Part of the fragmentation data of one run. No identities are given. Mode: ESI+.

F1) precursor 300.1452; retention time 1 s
vs [> 50 %]: 283.227
s [15–50 %]: 273.340
m [4–15 %]: 281.885, 157.192, 254.275, 146.126, 271.309, 199.131, 264.278
w [≤ 4 %]: 106.082, 258.295

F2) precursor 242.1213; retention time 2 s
vs [> 50 %]: 225.253, 224.252
s [15–50 %]: 172.182, 206.990
m [4–15 %]: 111.063, 197.152
w [≤ 4 %]: 200.953

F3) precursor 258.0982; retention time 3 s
vs [> 50 %]: 258.097
w [≤ 4 %]: 102.938, 228.958, 116.862

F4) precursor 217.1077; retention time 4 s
vs [> 50 %]: 173.130, 155.086, 199.122
m [4–15 %]: 199.925, 176.073
w [≤ 4 %]: 111.147

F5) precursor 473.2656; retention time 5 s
vs [> 50 %]: 455.325, 296.286
s [15–50 %]: 390.904, 341.243, 456.362, 414.309, 432.126, 255.193, 357.396, 281.090
m [4–15 %]: 448.920, 434.855, 352.087, 437.840, 244.164, 387.998, 233.117, 353.366, 415.081, 329.692

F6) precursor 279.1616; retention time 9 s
vs [> 50 %]: 205.144
s [15–50 %]: 261.082, 149.100
m [4–15 %]: 220.197, 219.104, 223.188, 183.150, 169.188, 221.088, 139.169, 165.110, 264.023, 203.991, 196.984, 163.156, 123.086
w [≤ 4 %]: 261.763

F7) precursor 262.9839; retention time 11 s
vs [> 50 %]: 245.245, 104.994
s [15–50 %]: 206.179, 181.017, 246.211, 201.070, 179.179
m [4–15 %]: 243.304, 220.232, 132.124, 204.954, 234.107, 218.252, 221.950

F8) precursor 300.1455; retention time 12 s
vs [> 50 %]: 283.333
s [15–50 %]: 268.283, 241.224, 242.129
m [4–15 %]: 225.063, 111.047, 202.188, 97.115, 217.106, 139.148
w [≤ 4 %]: 215.214, 281.197

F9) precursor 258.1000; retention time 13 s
vs [> 50 %]: 258.097
w [≤ 4 %]: 193.055, 223.135, 140.074

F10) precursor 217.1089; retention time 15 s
vs [> 50 %]: 173.094, 155.103
s [15–50 %]: 199.207, 129.053
m [4–15 %]: 111.131, 159.134, 158.131, 200.219
w [≤ 4 %]: 171.127

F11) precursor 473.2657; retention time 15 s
vs [> 50 %]: 390.985, 455.282, 415.100, 413.043, 429.175
s [15–50 %]: 309.304, 267.123, 341.182, 403.214, 160.009, 237.187, 456.300, 339.120, 197.141, 385.256, 357.075, 291.120, 207.074, 265.103, 388.747, 333.114, 404.918

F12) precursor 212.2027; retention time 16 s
vs [> 50 %]: 86.017, 72.061, 194.148, 152.180, 140.085, 179.196
s [15–50 %]: 195.208, 122.969
m [4–15 %]: 138.919, 178.177, 137.082, 124.011, 166.072
w [≤ 4 %]: 169.122

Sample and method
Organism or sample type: Homo sapiens
Acquired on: LTQ Orbitrap Velos
Study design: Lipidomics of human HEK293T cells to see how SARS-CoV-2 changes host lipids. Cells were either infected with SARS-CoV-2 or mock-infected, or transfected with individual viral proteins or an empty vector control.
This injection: strain: HEK293T; treatment: viral protein orf10 plasmid; time: 48 h; material: cells
Study: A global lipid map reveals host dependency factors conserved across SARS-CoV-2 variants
